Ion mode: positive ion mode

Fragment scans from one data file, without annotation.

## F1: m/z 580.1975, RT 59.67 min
mass 566.2000, RelativeIntensity 100
mass 580.1975, RelativeIntensity 62
mass 567.1921, RelativeIntensity 30
